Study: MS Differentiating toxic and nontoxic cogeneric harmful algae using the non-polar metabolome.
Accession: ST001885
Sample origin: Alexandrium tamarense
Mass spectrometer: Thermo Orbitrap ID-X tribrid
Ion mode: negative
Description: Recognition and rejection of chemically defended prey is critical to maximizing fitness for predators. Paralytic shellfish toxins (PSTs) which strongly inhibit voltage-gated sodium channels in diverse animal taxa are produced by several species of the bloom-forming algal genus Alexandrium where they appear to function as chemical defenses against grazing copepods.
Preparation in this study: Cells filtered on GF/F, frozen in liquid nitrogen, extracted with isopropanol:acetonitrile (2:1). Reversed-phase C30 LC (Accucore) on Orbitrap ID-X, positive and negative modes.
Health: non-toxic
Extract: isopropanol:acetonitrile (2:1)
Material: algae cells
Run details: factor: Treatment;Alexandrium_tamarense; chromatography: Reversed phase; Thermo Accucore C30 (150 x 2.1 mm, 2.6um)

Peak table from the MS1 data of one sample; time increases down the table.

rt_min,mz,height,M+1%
6.95,533.043,1.1e5,-
6.95,1304.860,1.0e5,90
6.95,226.995,1.0e5,-
6.96,405.071,9.3e4,-
6.97,523.002,8.3e4,-
6.97,952.708,8.1e4,85
6.98,248.961,4.1e5,-
6.99,401.005,9.9e4,-
6.99,300.102,7.5e4,-
7.00,1135.768,1.6e5,75
7.00,547.022,9.6e4,-
7.00,767.599,3.8e5,66
7.00,1040.791,1.4e5,80
7.00,1087.852,1.1e5,83
7.01,1134.795,2.5e5,59
7.01,1765.444,1.8e5,148
7.01,768.446,1.7e5,98
7.01,1559.883,1.1e5,94
7.01,1036.783,8.8e4,41
7.01,944.736,8.2e4,79
7.01,447.008,7.6e4,-
7.03,1121.750,4.3e5,66
7.03,665.620,1.3e5,30
7.03,1189.737,7.2e4,92
7.04,748.403,2.1e5,40
7.04,945.683,2.0e5,53
7.04,577.031,9.2e4,-
7.05,1696.151,1.1e5,97
7.06,1147.765,2.9e5,75
7.07,1273.812,3.6e5,85
7.07,1231.841,1.4e5,102
7.07,1085.752,1.2e5,84
7.07,1105.793,1.1e5,67
7.08,1054.807,2.3e5,62
7.08,1839.462,1.3e5,151
7.08,173.435,7.6e4,-
7.08,479.034,7.2e4,-
7.09,1148.810,1.6e5,67
7.09,1341.800,8.0e4,78
7.10,831.636,4.3e5,53
7.10,958.751,1.5e5,73
7.11,1596.120,1.8e5,120
7.11,569.022,1.1e5,-
7.11,337.029,1.0e5,-
7.12,1034.788,3.5e5,63
7.12,933.756,1.7e5,74
7.12,712.578,1.7e5,-
7.12,781.562,1.2e5,-
7.12,933.683,9.9e4,71
7.13,609.594,2.4e5,44
7.15,180.973,1.3e5,-
7.15,1913.479,1.2e5,186
7.16,1037.780,1.1e5,61
7.16,1162.826,9.2e4,90
7.16,1060.768,8.3e4,-
7.22,1457.944,1.6e5,95
7.22,1068.822,9.4e4,78
7.23,351.008,9.0e4,-
7.24,732.446,1.9e5,82
7.24,958.751,1.7e5,73
7.24,257.052,1.1e5,-
7.24,1487.882,9.7e4,118
7.25,1279.754,7.5e4,89
7.26,1066.807,7.6e4,54
7.28,1082.838,1.1e5,67
7.29,1433.944,8.4e4,105
7.29,383.014,7.4e4,-
7.30,1113.784,1.3e5,76
7.32,1139.800,1.2e5,68
7.32,1265.847,9.7e4,113
7.33,1383.928,3.1e5,90
7.33,1080.822,7.9e4,81
7.33,609.017,7.8e4,-
7.34,776.434,1.3e5,34
7.35,1062.820,9.7e4,82
7.36,316.948,2.2e5,-
7.36,1371.056,1.1e5,75
7.36,262.995,9.8e4,-
7.37,452.923,1.3e5,-
7.37,368.999,8.4e4,-
7.37,383.014,7.3e4,-
7.38,1011.571,2.3e5,-
7.38,844.595,2.0e5,-
7.38,384.935,1.4e5,-
7.38,351.008,8.3e4,-
7.39,1436.963,1.1e5,-
7.44,773.495,8.7e4,77
7.45,231.932,1.2e5,-
7.47,1569.980,2.0e5,112
7.49,1453.931,4.2e5,97
7.49,1588.085,1.5e5,115
7.49,1615.105,9.9e4,47
7.50,1411.959,2.5e5,75
7.50,1521.919,1.0e5,77
7.52,1635.167,1.2e5,115
7.54,950.433,2.4e5,53
7.54,158.975,1.8e5,-
7.54,1488.054,1.2e5,71
7.54,1514.069,1.2e5,121
7.56,262.995,7.4e4,-
